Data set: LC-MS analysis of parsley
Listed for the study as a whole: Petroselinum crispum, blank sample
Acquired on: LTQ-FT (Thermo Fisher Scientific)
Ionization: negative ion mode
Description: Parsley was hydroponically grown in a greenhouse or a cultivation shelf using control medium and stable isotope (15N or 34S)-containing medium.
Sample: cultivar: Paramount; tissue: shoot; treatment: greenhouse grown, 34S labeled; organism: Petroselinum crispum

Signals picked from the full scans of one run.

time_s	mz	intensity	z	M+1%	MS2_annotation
2346	651.1572	1.6e5	1	28
2348	431.1927	1.4e5	1	17
2350	363.1663	1.5e5	1	13
2350	591.2874	1.0e5	1	21
2356	799.2075	1.3e6	1	38
2356	509.2242	4.3e5	1	20
2356	463.2189	1.4e5	1	19
2364	547.1671	3.2e5	1	22
2366	681.1672	3.0e5	1	25
2368	327.1086	4.9e5	1	13
2368	377.1819	3.2e5	1	15
2368	659.2924	1.5e5	1	24
2372	769.1982	1.7e5	1	37
2380	919.1991	1.6e5	1	40
2380	917.2035	1.0e5	1	40
2382	695.1455	1.5e6	1	30
2382	651.1565	6.5e5	1	26
2382	1391.3031	1.4e5	1	60
2384	1081.3409	4.0e5	1	45
2384	1077.3319	1.3e5	1	44
2388	431.1922	1.1e6	1	18
2388	385.1872	1.1e5	1	17
2390	629.2454	3.3e5	1	24
2390	893.4026	2.3e5	1	39
2392	507.2082	1.1e6	1	21
2392	381.1768	4.3e5	1	13
2392	427.1824	2.9e5	1	13
2392	889.3928	1.1e5	1	37
2395	461.2031	2.9e5	1	17
2399	725.1560	7.1e5	1	29
2401	531.1357	3.9e5	1	18
2401	681.1673	2.2e5	1	27
2401	487.1461	1.9e5	1	18
2407	523.2037	2.0e5	1	17
2407	477.1982	1.1e5	1	21
2409	427.2188	1.6e5	1	13
2411	695.2190	3.0e5	1	30
2416	505.1929	3.2e5	1	21
2420	725.1562	5.8e5	1	29
2420	503.1773	3.1e5	1	19
2422	433.2083	2.4e5	1	17
2429	509.2238	1.0e6	1	21
2429	463.2185	6.7e5	1	18
2429	553.1933	1.7e5	1	24
2429	629.2454	1.4e5	1	25
2435	381.1769	2.1e5	1	14
2435	427.1825	1.2e5	1	15
2439	379.1613	1.3e5	1	12
2442	497.2243	1.1e5	1	17
2444	503.1408	4.0e5	1	18
2446	365.1820	2.3e5	1	16
2446	569.2091	1.4e5	1	22
2450	583.2033	4.7e5	1	27
2452	549.1830	2.2e5	1	21
2459	463.2187	4.5e5	1	18
2461	781.1458	1.8e6	1	33
2461	361.1506	4.1e5	1	14
2461	433.2083	2.7e5	1	17
2461	693.1673	2.2e5	1	26
2461	825.3763	1.1e5	1	40
2468	775.3031	1.3e5	1	29
2470	369.1559	1.5e5	1	16
2473	811.1924	6.4e5	1	35
2477	629.2455	1.1e5	1	27
2482	509.2240	6.1e5	1	22
2484	811.1563	8.4e5	1	35
2493	367.1037	3.0e5	1	14
2493	411.0936	2.6e5	1	14
2493	547.2403	1.9e5	1	21
2493	823.1939	1.5e5	1	36
2497	338.0886	1.3e5	1	14
2499	827.2615	2.3e5	1	33
2503	589.1771	9.0e5	1	26
2503	415.1610	6.2e5	1	15
2503	461.1666	5.0e5	1	17
2509	463.2190	1.5e5	1	19
2513	507.2083	1.0e6	1	23
2513	461.2029	5.4e5	1	17
2515	901.3925	1.5e5	1	39
2517	439.1822	4.7e5	1	15
2519	337.0933	1.0e5	1	15
2521	785.3450	1.0e5	1	33
2523	523.2191	1.5e5	1	24
2525	391.1612	4.5e5	1	12
2525	345.1558	2.8e5	1	12
2528	371.0985	4.2e5	1	12
2528	717.2611	2.0e5	1	27
2528	511.2401	1.3e5	1	19
2528	679.1520	1.1e5	1	32
2533	609.1460	6.5e5	1	26
2533	833.3086	1.0e5	1	37
2537	979.3665	9.9e4	1	46
2539	517.1559	1.9e6	1	20
2543	509.2241	5.0e5	1	21
2543	463.2187	4.5e5	1	18
2548	545.2246	1.2e5	1	23
2548	377.1821	1.1e5	1	14
2552	505.1934	2.6e5	1	19
2552	523.2040	2.4e5	1	19
2552	459.1877	2.0e5	1	17
2554	749.2308	1.8e5	1	30
2556	597.1828	1.5e6	1	27
2556	849.3046	1.8e5	1	35
2558	923.2832	1.3e6	1	47
2558	785.2873	1.3e6	1	37
2558	789.3202	2.2e5	1	38
2558	779.3353	1.5e5	1	36
2558	827.2625	1.0e5	1	28
2558	741.2627	9.8e4	1	38
2563	743.2771	2.0e6	1	34
2563	651.1771	1.1e5	1	65
2565	651.1929	1.4e7	1	32
2565	325.0930	1.1e7	1	13
2565	915.2803	2.5e5	1	38
2565	977.2960	1.4e5	1	49
2567	769.2212	2.0e5	1	34
2570	787.3040	5.4e5	1	34
2570	737.1947	2.9e5	1	27
2570	799.3051	1.8e5	1	36
2570	841.2430	1.3e5	1	34
2572	933.2323	3.4e5	1	39
2572	797.2891	2.2e5	1	30
2572	780.2736	2.0e5	1	41
2574	607.1317	2.2e5	1	24
2576	791.3357	1.4e5	1	34
2578	829.3494	1.0e6	1	38
2580	371.1353	1.3e5	1	15
2582	549.2556	7.1e5	1	26
2582	503.2505	2.6e5	1	23
2582	593.2095	1.3e5	1	23
2584	915.3509	2.1e5	1	40
2587	545.1520	1.9e5	1	20
2587	695.2199	1.4e5	1	31
2591	411.0934	7.9e5	1	17
2591	367.1036	5.6e5	1	13
2591	823.1939	5.1e5	1	31
2595	511.2399	6.3e5	1	20
2595	873.3032	5.6e5	1	38
2595	877.3348	4.3e5	1	39
2595	465.2346	3.8e5	1	20
2595	681.1312	1.6e5	1	28
2597	959.3401	2.0e5	1	37
2597	1013.4812	1.4e5	1	43
2599	547.2395	9.7e5	1	24
2599	725.1938	2.4e5	1	30	C32H37O19-
2599	1009.4492	2.0e5	1	48
2602	461.2030	6.5e5	1	19
2604	507.2084	9.0e5	1	22
2608	579.1361	1.5e5	1	25
2610	587.1985	3.0e5	1	24
2610	697.3654	1.4e5	1	29
2611	609.1466	2.4e5	1	22
2615	385.1144	2.9e5	1	13
2615	761.2513	2.8e5	1	30
2615	591.1934	1.3e5	1	23
2617	565.1925	1.7e6	1	27
2617	589.1771	7.5e5	1	24
2617	549.2557	4.4e5	1	21
2617	1109.3721	1.5e5	1	51
2617	503.2505	1.4e5	1	26
2617	1085.3878	1.1e5	1	59
2617	905.3099	1.0e5	1	48
2622	641.3031	2.7e5	1	25
2622	732.2148	1.3e5	1	38
2622	859.4191	1.2e5	1	37
2626	501.2379	1.5e5	1	21
2627	643.2247	9.9e4	1	26
2630	567.2088	1.2e5	1	24
2630	521.2035	1.0e5	1	25
2632	469.1350	1.7e6	1	19
2632	939.2776	2.6e5	1	39
2632	857.4033	1.1e5	1	38
2632	839.3364	1.1e5	1	42
2634	577.2904	1.1e5	1	19
2634	465.2711	9.8e4	1	19
2639	609.1465	2.0e5	1	25
2645	695.1826	3.1e5	1	27
2645	741.1878	2.5e5	1	29
2645	695.3495	1.4e5	1	31
2647	923.3043	1.0e5	1	43
2652	473.1669	1.6e5	1	18
2656	573.1831	1.1e5	1	24
2656	613.2143	1.0e5	1	29
2658	547.2397	6.6e5	1	26
2660	857.3459	1.2e5	1	37
2663	497.1665	5.7e5	1	20
2663	697.3653	1.3e5	1	31
2665	565.1931	2.2e5	1	23
2667	311.1140	1.2e5	1	14
2672	465.2709	2.8e5	1	18
2676	579.1357	3.7e5	1	25
2678	349.1131	1.9e5	1	11
2678	621.3163	1.1e5	1	19
2683	431.1560	4.0e5	1	17
2683	547.2403	1.1e5	1	22
2694	695.1468	1.3e5	1	28
2697	373.1871	1.3e5	1	16
2697	383.1352	1.2e5	1	15	C20H20FN4OS-
2697	441.2345	1.0e5	1	19
2699	675.1771	1.0e6	1	28
